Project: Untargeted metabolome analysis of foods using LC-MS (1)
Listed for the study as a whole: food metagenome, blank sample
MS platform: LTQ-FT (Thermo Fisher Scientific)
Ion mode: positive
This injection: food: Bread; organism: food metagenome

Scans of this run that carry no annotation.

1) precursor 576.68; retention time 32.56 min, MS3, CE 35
1. 195.2897 = 80
2. 255.1781 = 124
3. 330.5324 = 57
4. 351.5630 = 191
5. 377.3878 = 33
6. 454.1042 = 182
7. 457.0726 = 163
8. 478.5116 = 64
9. 515.6636 = 79
10. 534.1129 = 142
11. 544.0660 = 999
12. 547.4716 = 160
13. 555.3454 = 712
14. 564.6927 = 406
15. 565.7350 = 855
16. 567.6806 = 999

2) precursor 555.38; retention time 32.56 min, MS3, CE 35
1. 244.0589 = 64
2. 340.1181 = 90
3. 368.2657 = 60
4. 431.7094 = 78
5. 433.0022 = 113
6. 454.4302 = 52
7. 464.6196 = 138
8. 465.5659 = 132
9. 469.7745 = 100
10. 471.2318 = 51
11. 472.2253 = 277
12. 479.8806 = 69
13. 493.8817 = 88
14. 497.8948 = 187
15. 502.0910 = 69
16. 507.0452 = 135
17. 512.3384 = 70
18. 523.2927 = 203
19. 526.6586 = 999
20. 530.9772 = 65
21. 544.1362 = 683
22. 544.7783 = 125

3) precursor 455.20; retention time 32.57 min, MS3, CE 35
1. 199.9748 = 115
2. 210.1114 = 41
3. 210.9775 = 32
4. 225.0556 = 56
5. 228.1626 = 104
6. 307.1897 = 42
7. 310.1106 = 31
8. 320.2716 = 38
9. 325.2480 = 42
10. 341.2096 = 43
11. 342.2861 = 144
12. 356.2422 = 999
13. 369.1785 = 84
14. 369.8279 = 31
15. 410.1159 = 121
16. 421.3043 = 44
17. 426.6993 = 44
18. 427.3484 = 236
19. 437.3925 = 302
20. 438.3381 = 605

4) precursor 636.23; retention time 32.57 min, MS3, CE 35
1. 202.9805 = 112
2. 270.9924 = 88
3. 287.8271 = 36
4. 316.2617 = 183
5. 505.3751 = 33
6. 525.6215 = 67
7. 531.2059 = 999
8. 545.8413 = 51
9. 562.8679 = 178
10. 568.9113 = 410
11. 569.5978 = 76
12. 575.0930 = 40
13. 578.1088 = 44
14. 586.4207 = 34
15. 592.9497 = 160
16. 596.7297 = 32
17. 598.4660 = 236
18. 618.4919 = 38
19. 621.0335 = 132
20. 624.2250 = 153
21. 624.8591 = 80
22. 626.9937 = 490

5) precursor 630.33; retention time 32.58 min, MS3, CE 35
1. 202.8962 = 105
2. 294.0833 = 64
3. 315.7968 = 149
4. 385.5060 = 80
5. 389.3292 = 69
6. 474.2367 = 121
7. 480.4880 = 132
8. 495.7663 = 107
9. 514.0733 = 141
10. 525.0804 = 247
11. 549.4732 = 208
12. 555.4551 = 65
13. 560.2489 = 259
14. 571.4363 = 247
15. 588.8870 = 190
16. 592.5885 = 468
17. 599.7646 = 106
18. 607.0790 = 268
19. 614.0165 = 300
20. 615.9054 = 149
21. 620.8206 = 999
22. 623.2718 = 161

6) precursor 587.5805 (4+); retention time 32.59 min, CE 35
1. 431.7745 = 31
2. 455.2740 = 49
3. 507.2800 = 34
4. 526.5385 = 39
5. 550.0589 = 59
6. 550.7881 = 51
7. 555.2314 = 382
8. 571.9154 = 47
9. 576.5557 = 63
10. 579.1082 = 47
11. 620.7357 = 155
12. 647.1513 = 43
13. 658.7433 = 95
14. 701.7512 = 215
15. 733.9515 = 40
16. 734.7075 = 32
17. 740.0401 = 999
18. 1820.1561 = 29
19. 1930.4260 = 43
20. 1956.4485 = 44
21. 1990.8241 = 103
22. 1994.9938 = 27

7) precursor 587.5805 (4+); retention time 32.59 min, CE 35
1. 519.5598 = 33
2. 526.5323 = 39
3. 549.9354 = 52
4. 550.7866 = 71
5. 555.1561 = 331
6. 572.2057 = 37
7. 574.6641 = 21
8. 576.1168 = 24
9. 576.8089 = 34
10. 577.4686 = 34
11. 579.0250 = 37
12. 620.5660 = 194
13. 647.0880 = 45
14. 658.6844 = 73
15. 701.6899 = 204
16. 734.1255 = 84
17. 739.9116 = 999
18. 740.6611 = 55
19. 1924.6649 = 38
20. 1964.7717 = 43
21. 1978.6906 = 24
22. 1986.5302 = 106

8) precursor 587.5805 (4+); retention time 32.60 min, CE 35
1. 356.2968 = 32
2. 431.9085 = 31
3. 455.1509 = 115
4. 526.4053 = 45
5. 549.9691 = 70
6. 550.8741 = 64
7. 554.6442 = 26
8. 555.3262 = 380
9. 571.9026 = 40
10. 576.6844 = 104
11. 579.1329 = 48
12. 620.9057 = 157
13. 647.2066 = 39
14. 658.8627 = 76
15. 701.8129 = 249
16. 733.9262 = 30
17. 734.6788 = 25
18. 739.4677 = 105
19. 740.1533 = 999
20. 744.7485 = 27
21. 1934.2653 = 32
22. 1988.1869 = 130

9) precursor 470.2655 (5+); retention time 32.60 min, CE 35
1. 380.4454 = 114
2. 405.7230 = 44
3. 412.6855 = 289
4. 430.4279 = 121
5. 432.9719 = 67
6. 437.4349 = 565
7. 454.2692 = 314
8. 457.8570 = 564
9. 506.8478 = 137
10. 526.5270 = 93
11. 549.9563 = 999
12. 550.7891 = 317
13. 555.1807 = 869
14. 583.0193 = 211
15. 585.3588 = 47
16. 602.3047 = 219
17. 603.3940 = 53
18. 620.4011 = 50
19. 658.6411 = 42
20. 701.5549 = 83
21. 1899.5994 = 52
22. 1997.4598 = 243

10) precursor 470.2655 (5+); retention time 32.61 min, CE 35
1. 380.3395 = 127
2. 412.6300 = 355
3. 430.5583 = 77
4. 437.4664 = 681
5. 444.4396 = 106
6. 454.3236 = 239
7. 457.7342 = 364
8. 506.8954 = 56
9. 521.9305 = 68
10. 526.5179 = 58
11. 549.8838 = 956
12. 550.6561 = 427
13. 555.1111 = 999
14. 577.0844 = 68
15. 583.1293 = 173
16. 584.9753 = 57
17. 602.4044 = 270
18. 620.5847 = 66
19. 701.5640 = 99
20. 1932.3557 = 253
21. 1950.1604 = 62
22. 1998.8512 = 199

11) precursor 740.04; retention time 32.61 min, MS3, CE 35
1. 519.6967 = 93
2. 633.1638 = 83
3. 646.9329 = 321
4. 647.5960 = 84
5. 659.1279 = 107
6. 663.1431 = 95
7. 671.2316 = 68
8. 677.7352 = 99
9. 691.6614 = 68
10. 695.7482 = 97
11. 696.4227 = 104
12. 697.3952 = 118
13. 701.2938 = 287
14. 702.1324 = 278
15. 702.9604 = 79
16. 703.8168 = 70
17. 713.1633 = 105
18. 713.8656 = 80
19. 722.1957 = 73
20. 725.0026 = 242
21. 728.3455 = 999
22. 730.6247 = 220

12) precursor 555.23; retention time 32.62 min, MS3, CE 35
1. 245.0360 = 74
2. 341.2977 = 83
3. 359.3132 = 78
4. 431.8243 = 327
5. 436.4867 = 41
6. 458.2381 = 79
7. 471.2150 = 53
8. 472.3607 = 54
9. 481.8190 = 78
10. 487.5599 = 121
11. 489.0746 = 52
12. 503.1345 = 97
13. 507.0181 = 228
14. 511.8860 = 97
15. 512.7435 = 95
16. 519.7603 = 264
17. 522.1268 = 127
18. 526.4645 = 999
19. 530.5699 = 107
20. 541.7445 = 72
21. 544.2354 = 169
22. 546.6702 = 363

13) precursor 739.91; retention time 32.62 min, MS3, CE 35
1. 519.4611 = 120
2. 566.1574 = 103
3. 583.0440 = 92
4. 632.9019 = 65
5. 646.9921 = 205
6. 647.6954 = 151
7. 657.9232 = 62
8. 658.7826 = 190
9. 681.3403 = 52
10. 683.7722 = 158
11. 690.1031 = 108
12. 690.9811 = 85
13. 696.2048 = 183
14. 697.1064 = 60
15. 701.5150 = 270
16. 702.2838 = 136
17. 705.3148 = 95
18. 706.8303 = 143
19. 722.2034 = 152
20. 723.0045 = 167
21. 724.7415 = 261
22. 728.1517 = 999

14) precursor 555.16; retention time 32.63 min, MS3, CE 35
1. 245.2221 = 82
2. 359.3406 = 180
3. 387.8029 = 78
4. 431.7112 = 248
5. 432.8176 = 96
6. 472.2298 = 187
7. 482.3931 = 69
8. 487.6329 = 133
9. 489.9855 = 155
10. 494.2786 = 106
11. 506.8571 = 76
12. 522.1804 = 118
13. 526.4768 = 999
14. 527.0833 = 246
15. 528.2441 = 71
16. 530.6816 = 138
17. 533.1013 = 69
18. 537.7609 = 87
19. 540.5638 = 139
20. 543.2969 = 80
21. 544.0178 = 128
22. 546.5892 = 66

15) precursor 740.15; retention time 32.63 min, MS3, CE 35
1. 614.6429 = 141
2. 646.8348 = 428
3. 647.8497 = 297
4. 653.2038 = 301
5. 659.0414 = 153
6. 663.8412 = 95
7. 678.0086 = 134
8. 682.7845 = 181
9. 683.7814 = 137
10. 691.5502 = 151
11. 696.1284 = 243
12. 697.1258 = 530
13. 701.6804 = 287
14. 702.4915 = 842
15. 703.5677 = 102
16. 707.2795 = 146
17. 714.0129 = 218
18. 722.3958 = 256
19. 723.0215 = 155
20. 725.0011 = 287
21. 728.2047 = 999
22. 729.0540 = 418

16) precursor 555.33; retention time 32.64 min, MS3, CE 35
1. 245.2399 = 166
2. 340.2711 = 91
3. 342.1800 = 206
4. 357.6212 = 141
5. 358.3279 = 148
6. 359.2739 = 253
7. 426.0493 = 101
8. 437.5696 = 141
9. 446.5958 = 110
10. 472.3376 = 199
11. 497.8773 = 95
12. 506.8489 = 908
13. 507.5807 = 206
14. 519.5039 = 249
15. 522.7396 = 93
16. 523.9565 = 117
17. 526.8668 = 999
18. 530.3018 = 154
19. 539.7462 = 698
20. 541.4901 = 211
21. 544.1347 = 133
22. 546.9980 = 203

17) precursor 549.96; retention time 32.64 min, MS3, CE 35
1. 431.6901 = 150
2. 437.3004 = 233
3. 444.3904 = 165
4. 450.8571 = 101
5. 469.9597 = 130
6. 481.1406 = 121
7. 482.9399 = 86
8. 489.4014 = 82
9. 493.5829 = 383
10. 497.9446 = 327
11. 506.9539 = 158
12. 512.4165 = 227
13. 518.1921 = 78
14. 519.5314 = 155
15. 526.4239 = 142
16. 528.6483 = 263
17. 530.5091 = 142
18. 532.5964 = 120
19. 534.8631 = 214
20. 538.5339 = 999
21. 539.4871 = 94
22. 540.5878 = 405

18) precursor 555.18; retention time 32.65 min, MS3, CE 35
1. 340.1528 = 208
2. 358.2093 = 274
3. 359.1736 = 278
4. 422.3455 = 122
5. 431.7282 = 83
6. 437.2197 = 108
7. 470.1001 = 99
8. 471.1578 = 97
9. 472.5638 = 278
10. 494.1050 = 116
11. 497.7252 = 101
12. 506.8805 = 732
13. 518.6918 = 96
14. 522.6309 = 178
15. 526.5016 = 999
16. 527.9388 = 111
17. 528.8376 = 86
18. 539.2282 = 80
19. 541.9315 = 174
20. 544.1120 = 654
21. 546.3060 = 263
22. 546.9352 = 67

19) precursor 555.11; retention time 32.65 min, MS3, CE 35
1. 358.0323 = 162
2. 431.6204 = 122
3. 437.3781 = 118
4. 438.0124 = 51
5. 442.7529 = 59
6. 454.2048 = 83
7. 471.1836 = 62
8. 472.3517 = 70
9. 482.5711 = 50
10. 494.3659 = 120
11. 498.2986 = 60
12. 506.8892 = 59
13. 518.1702 = 98
14. 522.8278 = 117
15. 526.6372 = 999
16. 527.3383 = 41
17. 529.8316 = 139
18. 543.4000 = 100
19. 544.0270 = 124
20. 544.9752 = 52
21. 546.0351 = 152
22. 546.7662 = 90

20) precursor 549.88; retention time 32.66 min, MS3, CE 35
1. 365.2833 = 107
2. 389.1245 = 114
3. 431.8535 = 121
4. 437.2699 = 356
5. 464.8422 = 62
6. 478.3825 = 73
7. 483.0402 = 112
8. 487.3156 = 112
9. 493.0761 = 140
10. 494.4869 = 87
11. 495.4306 = 95
12. 500.7645 = 133
13. 508.0665 = 73
14. 519.3746 = 392
15. 529.2182 = 158
16. 530.3801 = 276
17. 532.3366 = 133
18. 534.8328 = 158
19. 536.0957 = 118
20. 537.9180 = 999
21. 540.6144 = 842
22. 541.2916 = 126

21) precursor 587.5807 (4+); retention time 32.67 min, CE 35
1. 431.7628 = 32
2. 526.4847 = 34
3. 549.8852 = 26
4. 550.9137 = 48
5. 554.5780 = 23
6. 555.2374 = 328
7. 572.2330 = 56
8. 573.3557 = 21
9. 574.9694 = 23
10. 576.7195 = 59
11. 579.1611 = 29
12. 620.8209 = 115
13. 647.1888 = 24
14. 658.6783 = 105
15. 701.7996 = 213
16. 734.2126 = 63
17. 740.0152 = 999
18. 741.1212 = 29
19. 1902.9812 = 22
20. 1907.5935 = 41
21. 1964.0485 = 48
22. 1992.6531 = 30

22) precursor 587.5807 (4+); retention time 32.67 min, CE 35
1. 431.7399 = 30
2. 526.5142 = 56
3. 543.9111 = 27
4. 550.0004 = 51
5. 555.1700 = 311
6. 572.0756 = 45
7. 576.5762 = 86
8. 579.1727 = 44
9. 620.6569 = 153
10. 647.2451 = 50
11. 658.6196 = 74
12. 696.6605 = 27
13. 701.6967 = 164
14. 734.3528 = 97
15. 739.2775 = 42
16. 739.9844 = 999
17. 1928.3639 = 92
18. 1974.0857 = 45
19. 1974.7291 = 28
20. 1977.2028 = 30
21. 1985.0468 = 37
22. 1996.5842 = 48

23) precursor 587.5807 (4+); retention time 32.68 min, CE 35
1. 431.8093 = 35
2. 455.2139 = 43
3. 526.5882 = 51
4. 550.6092 = 72
5. 554.7509 = 35
6. 555.4579 = 343
7. 572.0519 = 53
8. 576.7595 = 82
9. 579.2104 = 63
10. 620.7789 = 140
11. 647.2565 = 33
12. 658.6038 = 60
13. 659.2584 = 49
14. 701.4731 = 82
15. 702.0746 = 125
16. 734.5920 = 51
17. 739.4445 = 132
18. 740.1649 = 999
19. 1835.8455 = 34
20. 1954.6505 = 64
21. 1978.4091 = 49
22. 1982.3168 = 80

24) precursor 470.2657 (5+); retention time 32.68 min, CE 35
1. 380.4373 = 59
2. 412.7355 = 409
3. 430.3860 = 82
4. 437.3877 = 823
5. 440.8181 = 57
6. 444.4298 = 87
7. 450.8957 = 63
8. 454.3769 = 319
9. 457.7837 = 448
10. 459.8479 = 66
11. 506.9223 = 131
12. 526.6007 = 131
13. 549.9245 = 999
14. 550.7885 = 383
15. 554.6152 = 103
16. 555.2294 = 983
17. 582.9266 = 212
18. 602.2508 = 228
19. 620.6202 = 117
20. 701.4236 = 100
21. 1983.2312 = 96
22. 1993.3386 = 100

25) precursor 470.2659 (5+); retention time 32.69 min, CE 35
1. 380.3992 = 131
2. 412.7568 = 310
3. 430.4846 = 154
4. 437.3444 = 484
5. 454.1951 = 312
6. 457.7644 = 416
7. 506.9546 = 107
8. 526.3668 = 94
9. 549.7315 = 761
10. 550.4061 = 574
11. 555.1650 = 999
12. 583.0237 = 181
13. 585.3154 = 71
14. 602.2762 = 260
15. 620.6810 = 76
16. 647.1093 = 85
17. 701.5792 = 78
18. 1839.4061 = 110
19. 1852.5564 = 129
20. 1881.1823 = 117
21. 1942.7504 = 147
22. 1946.3895 = 104

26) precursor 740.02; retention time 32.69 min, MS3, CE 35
1. 454.1215 = 118
2. 531.8793 = 101
3. 582.9454 = 158
4. 610.1066 = 106
5. 647.0868 = 330
6. 653.0288 = 180
7. 658.9343 = 210
8. 663.6672 = 338
9. 669.5623 = 158
10. 672.9084 = 103
11. 683.2285 = 149
12. 696.7631 = 240
13. 701.7424 = 996
14. 702.4954 = 303
15. 707.1949 = 378
16. 718.4648 = 165
17. 722.0657 = 223
18. 724.6796 = 174
19. 725.4089 = 221
20. 728.2579 = 999
21. 728.9843 = 348
22. 730.2592 = 126

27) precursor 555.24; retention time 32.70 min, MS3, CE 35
1. 244.1272 = 214
2. 358.2341 = 154
3. 425.9434 = 345
4. 431.7397 = 457
5. 436.3229 = 128
6. 437.4926 = 117
7. 451.2529 = 117
8. 454.2129 = 134
9. 465.7603 = 108
10. 489.5092 = 264
11. 494.1855 = 376
12. 507.3889 = 157
13. 519.6097 = 322
14. 520.4120 = 118
15. 522.5972 = 201
16. 526.6957 = 999
17. 527.3342 = 139
18. 539.8475 = 111
19. 540.8202 = 206
20. 543.2113 = 281
21. 544.4477 = 647
22. 548.4753 = 129

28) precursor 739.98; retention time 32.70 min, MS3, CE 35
1. 365.2687 = 86
2. 519.3315 = 101
3. 582.4992 = 131
4. 619.6639 = 132
5. 620.8578 = 79
6. 638.3165 = 116
7. 647.2368 = 439
8. 658.6453 = 155
9. 659.6397 = 116
10. 663.5178 = 103
11. 682.4268 = 107
12. 683.2752 = 118
13. 696.0043 = 184
14. 696.7054 = 104
15. 697.5975 = 150
16. 701.1567 = 215
17. 702.0848 = 323
18. 707.3024 = 193
19. 722.6230 = 109
20. 725.1573 = 425
21. 728.2969 = 999
22. 730.6868 = 190

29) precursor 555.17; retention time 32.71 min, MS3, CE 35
1. 226.2008 = 41
2. 229.2121 = 60
3. 244.1482 = 88
4. 288.3050 = 46
5. 341.2919 = 70
6. 359.1547 = 127
7. 360.5551 = 60
8. 373.5214 = 157
9. 432.0801 = 290
10. 436.1458 = 59
11. 444.8913 = 37
12. 470.2076 = 172
13. 471.6147 = 77
14. 491.7483 = 98
15. 494.1718 = 376
16. 506.8250 = 279
17. 507.9178 = 179
18. 522.5881 = 121
19. 526.6817 = 999
20. 527.3409 = 121
21. 530.1195 = 290
22. 542.3372 = 52

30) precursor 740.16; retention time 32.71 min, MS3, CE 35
1. 519.1981 = 133
2. 590.9442 = 110
3. 620.8281 = 128
4. 647.1132 = 289
5. 647.9524 = 126
6. 653.0126 = 200
7. 658.8439 = 287
8. 664.5591 = 232
9. 677.0334 = 146
10. 687.7154 = 122
11. 695.8535 = 275
12. 696.6541 = 132
13. 701.9733 = 524
14. 702.6542 = 326
15. 704.8021 = 298
16. 706.9819 = 212
17. 708.0301 = 148
18. 725.6965 = 124
19. 728.1068 = 999
20. 729.0500 = 524
21. 730.7399 = 430
22. 731.5179 = 131

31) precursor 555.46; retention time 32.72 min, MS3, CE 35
1. 244.9677 = 87
2. 323.2717 = 51
3. 358.2701 = 99
4. 432.1249 = 116
5. 455.3986 = 76
6. 466.2284 = 78
7. 472.2108 = 190
8. 490.1625 = 125
9. 494.2966 = 206
10. 502.1190 = 80
11. 506.8435 = 153
12. 519.2617 = 153
13. 522.5363 = 70
14. 526.5554 = 999
15. 527.2556 = 64
16. 533.3441 = 56
17. 538.8318 = 125
18. 539.6133 = 70
19. 544.1964 = 331
20. 545.0755 = 178
21. 546.0652 = 127
22. 547.0972 = 94

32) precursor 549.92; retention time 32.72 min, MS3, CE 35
1. 162.0780 = 53
2. 431.7608 = 66
3. 436.7874 = 50
4. 437.4096 = 82
5. 451.3076 = 54
6. 464.4717 = 63
7. 468.9158 = 80
8. 472.7329 = 53
9. 487.3464 = 92
10. 493.0856 = 137
11. 498.0107 = 83
12. 501.4128 = 110
13. 506.4483 = 88
14. 517.4218 = 47
15. 519.2238 = 131
16. 528.9172 = 92
17. 532.4557 = 153
18. 538.1761 = 999
19. 539.0779 = 61
20. 540.4911 = 420
21. 543.0113 = 91
22. 543.9304 = 92

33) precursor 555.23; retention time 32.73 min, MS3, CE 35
1. 244.1080 = 55
2. 341.0660 = 64
3. 358.2972 = 125
4. 359.1694 = 38
5. 431.7674 = 88
6. 432.7917 = 38
7. 437.5093 = 58
8. 455.1559 = 102
9. 471.9195 = 96
10. 472.5351 = 102
11. 493.9848 = 71
12. 494.8943 = 80
13. 506.9481 = 98
14. 515.2573 = 147
15. 522.0603 = 95
16. 526.5402 = 999
17. 528.0612 = 67
18. 539.9127 = 54
19. 540.5541 = 53
20. 543.9230 = 410
21. 547.0405 = 52
22. 548.1616 = 49

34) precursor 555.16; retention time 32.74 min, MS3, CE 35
1. 193.8155 = 311
2. 228.2640 = 93
3. 242.7433 = 165
4. 279.6422 = 116
5. 317.5540 = 88
6. 321.9922 = 112
7. 358.2534 = 214
8. 359.3475 = 198
9. 431.9064 = 172
10. 437.0647 = 83
11. 465.8129 = 302
12. 472.5503 = 56
13. 494.1747 = 354
14. 498.3959 = 335
15. 506.7142 = 515
16. 520.0905 = 79
17. 526.4819 = 342
18. 538.1557 = 250
19. 539.7842 = 999
20. 540.5175 = 152
21. 544.1263 = 124
22. 546.8753 = 357

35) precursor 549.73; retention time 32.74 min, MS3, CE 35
1. 254.2617 = 172
2. 365.4459 = 79
3. 382.5045 = 95
4. 387.8533 = 140
5. 396.1412 = 79
6. 411.9529 = 71
7. 423.3712 = 69
8. 436.2776 = 71
9. 450.5543 = 133
10. 478.3568 = 144
11. 493.1755 = 129
12. 495.1965 = 164
13. 498.2862 = 91
14. 506.0440 = 118
15. 507.0483 = 704
16. 508.0451 = 147
17. 512.5369 = 91
18. 519.7003 = 73
19. 530.6518 = 70
20. 534.7142 = 381
21. 537.9609 = 999
22. 540.8729 = 418

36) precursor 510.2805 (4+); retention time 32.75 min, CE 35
1. 501.9158 = 21
2. 569.1611 = 21
3. 598.8094 = 79
4. 626.6630 = 22
5. 627.3226 = 29
6. 630.2712 = 78
7. 631.0978 = 31
8. 636.4241 = 999
9. 796.1579 = 67
10. 797.2146 = 36
11. 888.5208 = 22
12. 1935.8796 = 25
13. 1964.9611 = 20

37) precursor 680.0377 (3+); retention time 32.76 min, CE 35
1. 627.0965 = 148
2. 630.3839 = 459
3. 636.4109 = 508
4. 665.5812 = 238
5. 668.9718 = 277
6. 796.3502 = 627
7. 797.7438 = 511
8. 798.6528 = 429
9. 853.4578 = 192
10. 862.1790 = 310
11. 897.2701 = 474
12. 953.7342 = 999
13. 954.6435 = 138
14. 1849.2758 = 170
15. 1864.3411 = 172
16. 1976.2521 = 173
17. 1978.4578 = 276
18. 1979.6722 = 251
19. 1987.1288 = 162
20. 1993.7352 = 575
21. 1995.5941 = 249
22. 1998.7784 = 527

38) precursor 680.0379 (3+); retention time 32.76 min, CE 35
1. 630.2428 = 546
2. 636.2714 = 762
3. 640.4019 = 183
4. 665.5213 = 369
5. 668.8130 = 562
6. 796.1852 = 815
7. 797.1220 = 203
8. 797.9510 = 783
9. 798.5662 = 369
10. 853.3427 = 265
11. 854.1857 = 171
12. 862.1577 = 602
13. 897.2964 = 514
14. 953.5273 = 999
15. 954.1433 = 656
16. 1854.2401 = 248
17. 1966.2294 = 159
18. 1971.4187 = 322
19. 1975.1144 = 261
20. 1987.0500 = 607
21. 1989.3102 = 185
22. 1994.4318 = 274

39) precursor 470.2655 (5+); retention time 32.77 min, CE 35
1. 380.3131 = 155
2. 412.6573 = 253
3. 430.4330 = 118
4. 432.9276 = 77
5. 437.4586 = 811
6. 452.1201 = 80
7. 454.2097 = 405
8. 457.7530 = 504
9. 506.8975 = 93
10. 526.4521 = 110
11. 549.9070 = 885
12. 550.7430 = 391
13. 555.1344 = 999
14. 582.8893 = 226
15. 602.3420 = 251
16. 620.7508 = 83
17. 701.4714 = 126
18. 1915.8660 = 74
19. 1956.9965 = 261
20. 1971.1085 = 90
21. 1974.7426 = 92
22. 1990.5406 = 160

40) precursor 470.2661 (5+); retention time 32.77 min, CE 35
1. 380.4204 = 124
2. 412.6448 = 169
3. 430.7322 = 101
4. 437.3580 = 597
5. 454.1536 = 204
6. 457.6862 = 433
7. 506.7781 = 153
8. 549.9178 = 702
9. 550.7422 = 181
10. 555.1043 = 708
11. 602.3745 = 179
12. 1891.4768 = 122
13. 1907.1927 = 93
14. 1962.9349 = 226
15. 1964.5582 = 174
16. 1966.4070 = 873
17. 1974.8837 = 94
18. 1980.0448 = 182
19. 1984.3893 = 691
20. 1988.6561 = 168
21. 1994.3370 = 999
22. 1998.5870 = 105

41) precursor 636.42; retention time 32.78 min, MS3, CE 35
1. 203.0821 = 163
2. 244.0602 = 35
3. 271.2732 = 39
4. 288.0576 = 74
5. 316.1372 = 263
6. 317.2107 = 30
7. 493.6277 = 54
8. 525.4925 = 109
9. 531.3065 = 999
10. 531.9420 = 55
11. 559.8622 = 35
12. 561.3603 = 53
13. 562.5872 = 56
14. 568.8796 = 609
15. 592.9955 = 62
16. 598.8971 = 40
17. 615.9759 = 74
18. 621.5094 = 119
19. 624.5377 = 130
20. 625.5328 = 43
21. 626.8160 = 218
22. 627.6965 = 74

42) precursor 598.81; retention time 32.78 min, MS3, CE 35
1. 175.1708 = 93
2. 202.3238 = 137
3. 203.1782 = 101
4. 270.7474 = 114
5. 316.2493 = 138
6. 494.1013 = 999
7. 505.2311 = 228
8. 531.3420 = 667
9. 536.6457 = 250
10. 555.8765 = 303
11. 589.3161 = 592
12. 590.5215 = 287

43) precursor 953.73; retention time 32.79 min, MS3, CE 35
1. 640.4777 = 167
2. 696.7967 = 223
3. 715.0388 = 79
4. 739.6010 = 77
5. 747.8885 = 87
6. 765.3228 = 60
7. 778.3539 = 64
8. 782.1593 = 122
9. 784.6142 = 65
10. 787.2778 = 326
11. 795.9868 = 999
12. 796.6033 = 929
13. 815.1414 = 56
14. 832.6617 = 133
15. 852.7490 = 191
16. 854.7867 = 84
17. 879.5822 = 121
18. 897.2219 = 201
19. 919.1613 = 79
20. 930.6291 = 129
21. 932.1021 = 119
22. 939.5251 = 95

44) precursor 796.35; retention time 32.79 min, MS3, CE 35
1. 343.3286 = 173
2. 344.9345 = 208
3. 397.3602 = 88
4. 565.6321 = 73
5. 601.1465 = 78
6. 640.3745 = 152
7. 684.5174 = 94
8. 688.1182 = 290
9. 690.4468 = 263
10. 697.3174 = 999
11. 698.1138 = 408
12. 704.0643 = 325
13. 721.0035 = 217
14. 744.5306 = 108
15. 747.4971 = 670
16. 753.1869 = 143
17. 758.8708 = 457
18. 768.9423 = 111
19. 773.1125 = 105
20. 778.7023 = 146
21. 782.4202 = 114
22. 788.9566 = 128

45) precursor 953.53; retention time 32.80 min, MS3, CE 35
1. 626.5200 = 33
2. 649.5712 = 110
3. 666.2010 = 38
4. 676.1531 = 24
5. 681.6533 = 56
6. 697.6293 = 21
7. 699.9684 = 31
8. 782.5360 = 55
9. 787.1791 = 181
10. 788.0299 = 57
11. 796.2016 = 999
12. 797.3674 = 31
13. 832.4818 = 35
14. 838.4226 = 28
15. 843.9560 = 140
16. 847.2842 = 20
17. 852.5226 = 185
18. 916.9485 = 29
19. 931.9424 = 70
20. 936.2136 = 53
21. 939.8497 = 59

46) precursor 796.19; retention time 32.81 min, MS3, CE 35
1. 511.3839 = 165
2. 583.6672 = 195
3. 615.9247 = 240
4. 621.9821 = 190
5. 631.4372 = 156
6. 639.4256 = 141
7. 640.7844 = 579
8. 645.2747 = 247
9. 688.9894 = 483
10. 690.8715 = 165
11. 697.1383 = 999
12. 699.1351 = 203
13. 738.4066 = 368
14. 739.4382 = 369
15. 743.5684 = 309
16. 752.8371 = 403
17. 774.0122 = 441
18. 778.3245 = 556
19. 778.9553 = 502
20. 782.4476 = 230
21. 787.4754 = 330
22. 788.6603 = 177

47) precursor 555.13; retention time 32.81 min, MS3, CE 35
1. 226.8980 = 158
2. 245.9854 = 361
3. 323.4492 = 175
4. 330.9895 = 231
5. 341.3245 = 149
6. 342.3901 = 158
7. 412.7039 = 486
8. 454.2138 = 145
9. 471.2034 = 308
10. 483.4517 = 258
11. 493.1716 = 180
12. 505.8123 = 542
13. 506.8452 = 731
14. 526.1800 = 739
15. 526.9653 = 999
16. 534.5464 = 166
17. 539.4774 = 182
18. 540.8175 = 245
19. 542.2653 = 420
20. 543.7650 = 580
21. 544.8807 = 145
22. 545.7991 = 318

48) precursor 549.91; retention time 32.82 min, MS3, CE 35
1. 233.1323 = 58
2. 303.2147 = 56
3. 383.2731 = 78
4. 394.4913 = 100
5. 399.4511 = 67
6. 409.0699 = 68
7. 415.0852 = 85
8. 422.5425 = 168
9. 431.8378 = 47
10. 437.3134 = 199
11. 450.1866 = 217
12. 473.7856 = 64
13. 474.6847 = 74
14. 493.1404 = 151
15. 498.1286 = 84
16. 506.4459 = 292
17. 510.8134 = 42
18. 519.4970 = 115
19. 538.3260 = 999
20. 538.9565 = 79
21. 540.6443 = 438
22. 544.1070 = 45

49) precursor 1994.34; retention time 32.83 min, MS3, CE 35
1. 1911.8342 = 68
2. 1921.2458 = 276
3. 1927.4006 = 36
4. 1929.8296 = 80
5. 1943.0962 = 68
6. 1946.2498 = 336
7. 1947.9402 = 38
8. 1958.8406 = 113
9. 1960.2166 = 21
10. 1962.1890 = 42
11. 1963.6868 = 24
12. 1964.6831 = 25
13. 1965.9104 = 21
14. 1967.8923 = 23
15. 1979.1919 = 193
16. 1983.5244 = 24
17. 1986.3250 = 41
18. 1987.6597 = 999
19. 1988.5557 = 30
20. 1989.9326 = 462
21. 1990.6536 = 211
22. 1991.8738 = 39

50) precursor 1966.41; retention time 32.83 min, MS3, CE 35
1. 1794.5894 = 173
2. 1868.6218 = 436
3. 1875.4890 = 999
4. 1909.6912 = 130
5. 1911.5876 = 656
6. 1912.1892 = 308
7. 1916.4902 = 56
8. 1917.1074 = 68
9. 1917.9067 = 185
10. 1929.6272 = 298
11. 1938.1946 = 62
12. 1939.1296 = 201
13. 1941.9070 = 117
14. 1945.1436 = 93
15. 1946.0984 = 184
16. 1950.4890 = 63
17. 1954.0557 = 777
18. 1954.9412 = 126
19. 1956.7800 = 54
20. 1961.9675 = 416
21. 1962.8191 = 93
22. 1964.7324 = 105

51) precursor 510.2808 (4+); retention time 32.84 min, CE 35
1. 501.9443 = 27
2. 532.5753 = 36
3. 598.4201 = 53
4. 599.0391 = 38
5. 627.0676 = 24
6. 630.3741 = 195
7. 636.3846 = 999
8. 637.3787 = 39
9. 796.2404 = 87
10. 1942.6239 = 21
11. 1961.4911 = 46
12. 1972.2316 = 28

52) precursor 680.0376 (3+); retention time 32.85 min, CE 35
1. 531.1686 = 113
2. 569.0483 = 122
3. 626.9890 = 193
4. 630.3016 = 235
5. 636.3054 = 489
6. 665.6461 = 176
7. 668.8816 = 263
8. 787.2396 = 131
9. 796.3098 = 475
10. 797.3192 = 122
11. 798.2049 = 622
12. 852.7796 = 105
13. 853.7493 = 185
14. 862.2700 = 312
15. 888.1904 = 152
16. 897.0203 = 321
17. 897.6338 = 140
18. 953.7549 = 999
19. 1890.5970 = 242
20. 1918.0969 = 168
21. 1977.8977 = 354
22. 1982.1750 = 157

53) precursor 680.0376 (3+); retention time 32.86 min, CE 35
1. 630.3521 = 357
2. 636.0054 = 273
3. 636.6441 = 658
4. 644.7203 = 211
5. 665.5760 = 196
6. 668.6275 = 185
7. 758.9343 = 399
8. 787.3389 = 194
9. 796.3023 = 695
10. 797.2822 = 691
11. 798.2161 = 999
12. 853.7908 = 383
13. 859.2796 = 388
14. 862.0298 = 281
15. 862.8155 = 238
16. 897.7014 = 387
17. 953.7835 = 956
18. 954.5599 = 228
19. 1886.6046 = 191
20. 1921.5839 = 185
21. 1978.3199 = 191
22. 1985.0304 = 189

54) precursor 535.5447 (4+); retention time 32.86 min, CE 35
1. 489.7051 = 76
2. 515.2144 = 42
3. 520.8862 = 41
4. 524.4042 = 43
5. 526.5282 = 54
6. 527.2693 = 71
7. 576.8315 = 45
8. 602.9456 = 209
9. 615.0303 = 228
10. 631.5926 = 38
11. 636.2450 = 92
12. 640.5847 = 77
13. 647.1578 = 50
14. 649.8928 = 38
15. 652.6257 = 999
16. 653.2452 = 145
17. 664.4726 = 50
18. 1917.0164 = 100
19. 1948.9259 = 80
20. 1978.6844 = 67
21. 1984.3328 = 50
22. 1997.5675 = 83

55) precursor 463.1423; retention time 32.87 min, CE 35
1. 271.1180 = 50
2. 289.1511 = 176
3. 345.1790 = 155
4. 363.1570 = 999
5. 364.2199 = 81
6. 389.2255 = 76
7. 445.1556 = 423
8. 446.2509 = 49
9. 448.7707 = 22
10. 453.9073 = 52

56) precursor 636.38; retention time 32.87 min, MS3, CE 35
1. 202.9985 = 161
2. 270.9875 = 42
3. 316.2482 = 326
4. 362.0605 = 34
5. 405.6181 = 29
6. 525.9436 = 37
7. 531.3575 = 999
8. 560.1635 = 29
9. 561.5261 = 37
10. 562.8500 = 183
11. 569.0373 = 892
12. 570.2645 = 74
13. 571.6003 = 28
14. 575.1671 = 44
15. 586.9786 = 44
16. 592.5192 = 96
17. 598.4907 = 70
18. 607.4503 = 94
19. 620.6539 = 214
20. 621.9156 = 49
21. 624.4406 = 122
22. 627.0819 = 781

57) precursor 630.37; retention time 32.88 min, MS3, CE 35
1. 202.7776 = 167
2. 204.8607 = 36
3. 243.1528 = 26
4. 288.3552 = 110
5. 316.2631 = 114
6. 317.5180 = 159
7. 374.7167 = 80
8. 405.1754 = 46
9. 519.3897 = 65
10. 525.2852 = 999
11. 526.6480 = 312
12. 531.4954 = 66
13. 556.3683 = 55
14. 562.4996 = 109
15. 563.7064 = 322
16. 569.3997 = 152
17. 587.2167 = 233
18. 588.0745 = 79
19. 592.4838 = 216
20. 593.3937 = 311
21. 620.8970 = 862
22. 621.5339 = 80

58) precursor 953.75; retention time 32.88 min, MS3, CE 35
1. 328.6322 = 51
2. 624.4807 = 32
3. 641.0147 = 55
4. 739.2718 = 45
5. 744.4865 = 31
6. 749.6530 = 43
7. 752.8524 = 70
8. 776.2504 = 32
9. 779.2612 = 71
10. 788.0294 = 57
11. 796.3741 = 999
12. 797.6566 = 39
13. 833.0504 = 44
14. 838.6060 = 31
15. 843.4709 = 42
16. 855.0123 = 36
17. 887.8765 = 31
18. 910.6284 = 41
19. 926.9835 = 31
20. 931.9533 = 51
21. 939.6625 = 60
22. 944.6797 = 67

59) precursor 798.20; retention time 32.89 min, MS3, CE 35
1. 260.2792 = 32
2. 283.3733 = 101
3. 545.3478 = 124
4. 575.2615 = 66
5. 584.0550 = 51
6. 592.5703 = 79
7. 595.1260 = 26
8. 631.4769 = 64
9. 632.0826 = 225
10. 640.6345 = 999
11. 641.4886 = 98
12. 682.9284 = 112
13. 687.9753 = 99
14. 693.6699 = 20
15. 700.9233 = 50
16. 715.7450 = 79
17. 762.1773 = 81
18. 789.1142 = 249

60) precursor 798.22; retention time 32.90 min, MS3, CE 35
1. 339.7245 = 40
2. 376.0883 = 66
3. 619.5267 = 163
4. 632.6666 = 101
5. 641.1804 = 999
6. 659.4184 = 98
7. 747.2895 = 231
8. 753.2151 = 522
9. 759.2071 = 648
10. 770.8194 = 83
11. 777.1404 = 268
12. 781.2491 = 51
13. 785.9990 = 698
14. 787.0562 = 214
